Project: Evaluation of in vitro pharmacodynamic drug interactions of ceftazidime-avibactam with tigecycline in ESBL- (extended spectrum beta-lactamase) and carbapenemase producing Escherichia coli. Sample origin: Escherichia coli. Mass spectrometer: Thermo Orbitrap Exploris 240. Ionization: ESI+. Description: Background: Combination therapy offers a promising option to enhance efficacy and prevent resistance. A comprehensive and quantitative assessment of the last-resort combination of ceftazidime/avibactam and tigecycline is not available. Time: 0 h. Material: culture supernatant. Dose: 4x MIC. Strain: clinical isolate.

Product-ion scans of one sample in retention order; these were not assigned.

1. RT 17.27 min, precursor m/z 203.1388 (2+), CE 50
strong (>30%): 84.0809 86.0961 228.4172
medium (5-30%): 59.5980 70.8344 79.8197 111.6025 122.0698 132.1022 139.8917 315.4016

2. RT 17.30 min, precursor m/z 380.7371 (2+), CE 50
strong (>30%): 84.0805 228.4199
medium (5-30%): 93.5667 129.1021 130.8839 144.6317 243.3707 270.6046

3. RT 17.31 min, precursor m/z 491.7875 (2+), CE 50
strong (>30%): 228.4249
medium (5-30%): 190.8833 340.8791 685.8276 755.1047

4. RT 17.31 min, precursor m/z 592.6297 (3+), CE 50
strong (>30%): 228.4032 228.4350
medium (5-30%): 188.2974 248.0540 303.2921 1216.7501 1566.8237

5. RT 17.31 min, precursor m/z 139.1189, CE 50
strong (>30%): 70.0650 92.1103
medium (5-30%): 48.7206 67.3859 68.4570 73.6594

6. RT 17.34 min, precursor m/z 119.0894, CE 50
strong (>30%): 73.0839
medium (5-30%): 41.0156 72.0806 103.0541

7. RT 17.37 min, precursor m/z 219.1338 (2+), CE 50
strong (>30%): 84.0807
medium (5-30%): 60.0444 72.0806 74.0600 76.5997 80.4817 86.0965 132.1021 136.0757 228.4202 241.9570
weak (<5%): 123.0446 230.9428

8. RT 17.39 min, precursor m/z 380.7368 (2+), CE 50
strong (>30%): 84.0805 228.3768
medium (5-30%): 80.5326 88.4862 129.1017 131.4926 305.4861

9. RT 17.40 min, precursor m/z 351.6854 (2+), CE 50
strong (>30%): 86.0601 228.3990 228.4317
medium (5-30%): 112.0863 175.1201 212.1062 343.1749 361.6853 441.2230

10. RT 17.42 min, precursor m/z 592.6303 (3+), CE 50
strong (>30%): 228.4103 766.7784 1560.1785
medium (5-30%): 154.4135

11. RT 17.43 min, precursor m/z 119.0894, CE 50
strong (>30%): 73.0839
medium (5-30%): 40.1904 47.8968 48.7391 54.3463 77.6573 78.9501 82.5263 93.6359 99.2117 103.0544

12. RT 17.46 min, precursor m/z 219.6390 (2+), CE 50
strong (>30%): 84.0806
medium (5-30%): 56.0495 60.0444 72.0808 74.0600 86.0965 129.1020 136.0752 228.4242
weak (<5%): 91.0540

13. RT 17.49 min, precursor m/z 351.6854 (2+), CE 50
strong (>30%): 228.4171
medium (5-30%): 86.0600 163.7755 204.6377 220.8895 261.6077

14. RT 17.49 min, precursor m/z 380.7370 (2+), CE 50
strong (>30%): 84.0805 228.4117
medium (5-30%): 91.4974 91.5670 129.1023 167.7195 252.9733 743.0234 743.2284

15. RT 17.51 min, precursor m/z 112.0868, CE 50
strong (>30%): 95.0603 112.0872
medium (5-30%): 70.0972 83.0602 84.0808

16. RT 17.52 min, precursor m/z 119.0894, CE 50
strong (>30%): 73.0839
medium (5-30%): 56.0573 56.0870 73.0782

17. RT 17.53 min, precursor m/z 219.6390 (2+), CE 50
strong (>30%): 84.0807
medium (5-30%): 60.0444 72.0808 74.0600 86.0962 129.1027 136.0760 228.4225
weak (<5%): 56.0494

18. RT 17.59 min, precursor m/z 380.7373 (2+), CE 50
strong (>30%): 84.0808 91.0599 96.9803 228.4219 394.0966 446.0915 587.6987

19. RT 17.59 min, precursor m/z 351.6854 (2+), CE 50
strong (>30%): 112.6387 119.2903 190.1653 228.4318 300.5281 430.1286 431.6048

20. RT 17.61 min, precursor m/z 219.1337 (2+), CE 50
strong (>30%): 60.0442 72.0806 74.0599 84.0807 86.0962
medium (5-30%): 52.4818 56.0494 88.8825 127.4783 132.1026 136.7827 173.1288 224.6807 228.4015 228.4308 276.0600 285.8408 326.8263

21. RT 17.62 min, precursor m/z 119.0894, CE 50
strong (>30%): 72.0809 73.0837
medium (5-30%): 43.0637 56.0576

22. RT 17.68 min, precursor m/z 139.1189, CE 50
strong (>30%): 70.0652 92.1104 139.1229

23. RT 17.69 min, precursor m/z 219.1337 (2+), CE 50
strong (>30%): 60.0442 72.0807 74.0601 84.0807 86.0963 132.1023 228.4315
medium (5-30%): 56.0495 71.9104 74.9466 132.1277 149.6703 173.1282 228.4025 230.4836

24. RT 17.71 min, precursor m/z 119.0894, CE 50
strong (>30%): 73.0839
medium (5-30%): 44.4799 49.7746 51.0271 56.7935 57.1600 64.5411 72.0807 96.2181

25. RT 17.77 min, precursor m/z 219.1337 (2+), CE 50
strong (>30%): 60.0443 72.0807 74.0599 84.0809 86.0964 228.4256
medium (5-30%): 52.3976 52.7653 56.0495 90.0093 90.2174 93.2354 118.0864 132.1022 173.1283 298.2133 379.0355 403.0844

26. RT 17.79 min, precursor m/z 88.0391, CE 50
strong (>30%): 42.0338 43.0179 46.0651 70.0651 88.0393
medium (5-30%): 43.0155

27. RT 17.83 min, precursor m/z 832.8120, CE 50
strong (>30%): 228.4172
medium (5-30%): 99.4097 101.8124 136.1020 219.5064 330.3278 739.1348

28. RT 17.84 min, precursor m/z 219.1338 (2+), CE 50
strong (>30%): 60.0443 72.0809 74.0599 86.0965 228.4227
medium (5-30%): 56.0493 67.8311 72.0763 83.1509 84.0807 87.8453 100.8756 106.0034 132.1019 135.4220 151.8508 173.1295 244.0127

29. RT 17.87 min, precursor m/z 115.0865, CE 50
strong (>30%): 70.0651
medium (5-30%): 115.0864

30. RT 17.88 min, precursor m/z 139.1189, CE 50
strong (>30%): 68.0498 70.0651 92.1104
medium (5-30%): 83.9645 116.9317

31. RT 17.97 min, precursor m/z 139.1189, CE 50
strong (>30%): 40.0203 92.1102
medium (5-30%): 87.9205 110.9506

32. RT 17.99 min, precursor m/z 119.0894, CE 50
strong (>30%): 56.0575 72.0807 73.0840
medium (5-30%): 56.0496

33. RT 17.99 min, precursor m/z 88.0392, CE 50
strong (>30%): 42.0338 43.0542 46.0652 70.0287 88.0395
medium (5-30%): 70.0651 77.1114

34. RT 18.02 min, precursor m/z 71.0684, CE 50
strong (>30%): 71.0683
medium (5-30%): 55.0544
weak (<5%): 53.3531 66.1549

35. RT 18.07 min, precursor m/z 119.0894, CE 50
strong (>30%): 56.0495 56.0573 73.0842 103.0543
medium (5-30%): 70.9835 72.0812 74.0596

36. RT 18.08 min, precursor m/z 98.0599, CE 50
strong (>30%): 70.0651 98.0602

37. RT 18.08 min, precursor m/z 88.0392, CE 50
strong (>30%): 42.0338 43.0542 88.0396
medium (5-30%): 70.0650

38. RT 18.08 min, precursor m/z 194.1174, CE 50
strong (>30%): 45.9146 47.8601 55.5301 86.7816 135.0439 148.1122

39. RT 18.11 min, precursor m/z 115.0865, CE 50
strong (>30%): 70.0650
medium (5-30%): 97.0760 115.0865

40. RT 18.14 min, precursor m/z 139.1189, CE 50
strong (>30%): 40.0201 70.0652 92.1105 127.1702 139.1229

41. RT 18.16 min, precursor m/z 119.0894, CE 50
strong (>30%): 73.0839
medium (5-30%): 40.3989 42.2379 50.7439 78.9480 101.2588

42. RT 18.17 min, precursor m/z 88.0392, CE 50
strong (>30%): 42.0339 70.0651 88.0391
medium (5-30%): 51.0062

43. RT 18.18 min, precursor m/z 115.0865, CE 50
strong (>30%): 70.0651
medium (5-30%): 115.0864

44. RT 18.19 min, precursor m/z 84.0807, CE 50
strong (>30%): 84.0807
medium (5-30%): 56.0495

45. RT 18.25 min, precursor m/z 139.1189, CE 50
strong (>30%): 70.0650 92.1102
medium (5-30%): 49.0771 134.8582

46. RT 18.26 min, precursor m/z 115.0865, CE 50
strong (>30%): 70.0650
medium (5-30%): 115.0865

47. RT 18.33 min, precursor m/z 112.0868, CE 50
strong (>30%): 95.0603 112.0866
medium (5-30%): 70.0651 84.0808

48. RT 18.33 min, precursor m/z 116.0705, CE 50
strong (>30%): 70.0651
medium (5-30%): 116.0706

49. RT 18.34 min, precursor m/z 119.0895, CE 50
strong (>30%): 72.0810 73.0842
medium (5-30%): 82.7810 83.5790 94.1339

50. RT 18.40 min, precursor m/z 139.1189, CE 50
strong (>30%): 70.0651 92.1104 139.1226

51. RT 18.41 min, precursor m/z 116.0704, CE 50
strong (>30%): 70.0650
medium (5-30%): 116.0705

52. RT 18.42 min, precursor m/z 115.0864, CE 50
strong (>30%): 70.0650
medium (5-30%): 115.0868

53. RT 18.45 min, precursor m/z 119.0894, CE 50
strong (>30%): 56.0495 72.0809 73.0842 103.0544
medium (5-30%): 44.0263

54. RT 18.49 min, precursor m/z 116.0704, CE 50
strong (>30%): 70.0650
medium (5-30%): 116.0705

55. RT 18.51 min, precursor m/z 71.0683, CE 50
strong (>30%): 71.0684
weak (<5%): 41.5810 41.8238 42.5549

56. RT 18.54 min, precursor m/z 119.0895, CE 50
strong (>30%): 72.0811 73.0840
medium (5-30%): 47.3920 66.8154 68.5169

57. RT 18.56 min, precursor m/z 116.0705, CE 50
strong (>30%): 70.0651
medium (5-30%): 116.0705

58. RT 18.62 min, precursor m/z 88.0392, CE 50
strong (>30%): 42.0336 88.0396
medium (5-30%): 70.0286

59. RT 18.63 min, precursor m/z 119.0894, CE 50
strong (>30%): 73.0840
medium (5-30%): 49.6961 72.0808 105.9605

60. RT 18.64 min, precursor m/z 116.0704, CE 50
strong (>30%): 70.0650
medium (5-30%): 116.0705

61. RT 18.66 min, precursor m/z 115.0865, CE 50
strong (>30%): 70.0650
medium (5-30%): 115.0868

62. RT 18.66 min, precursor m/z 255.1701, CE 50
strong (>30%): 62.9988 70.0651 86.0964 117.9195

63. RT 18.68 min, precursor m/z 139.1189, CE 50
strong (>30%): 56.0496 70.0649 92.1103 132.9776

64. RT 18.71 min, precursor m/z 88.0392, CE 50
strong (>30%): 42.0338 88.0392
medium (5-30%): 43.0180 43.0538 59.0419

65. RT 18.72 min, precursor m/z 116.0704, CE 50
strong (>30%): 70.0650
medium (5-30%): 116.0705

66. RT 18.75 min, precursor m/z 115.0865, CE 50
strong (>30%): 70.0650
medium (5-30%): 115.0866

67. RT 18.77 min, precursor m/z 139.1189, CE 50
strong (>30%): 50.0385 70.0651 92.1100 97.1161

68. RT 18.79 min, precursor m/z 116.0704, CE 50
strong (>30%): 70.0650
medium (5-30%): 116.0705

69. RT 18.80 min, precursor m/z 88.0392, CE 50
strong (>30%): 42.0338 88.0395
medium (5-30%): 63.0612 70.0290

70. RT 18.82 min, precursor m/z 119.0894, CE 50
strong (>30%): 72.0808 73.0841 91.0546 103.0542

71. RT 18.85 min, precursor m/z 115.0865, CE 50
strong (>30%): 70.0650
medium (5-30%): 115.0863

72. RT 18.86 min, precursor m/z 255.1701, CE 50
strong (>30%): 70.0650 84.9669 86.0960 87.9071 224.2684 255.1680

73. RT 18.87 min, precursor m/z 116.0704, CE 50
strong (>30%): 70.0650
medium (5-30%): 116.0705

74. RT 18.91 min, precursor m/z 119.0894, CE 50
strong (>30%): 73.0840
medium (5-30%): 46.9470 74.0600 89.8565
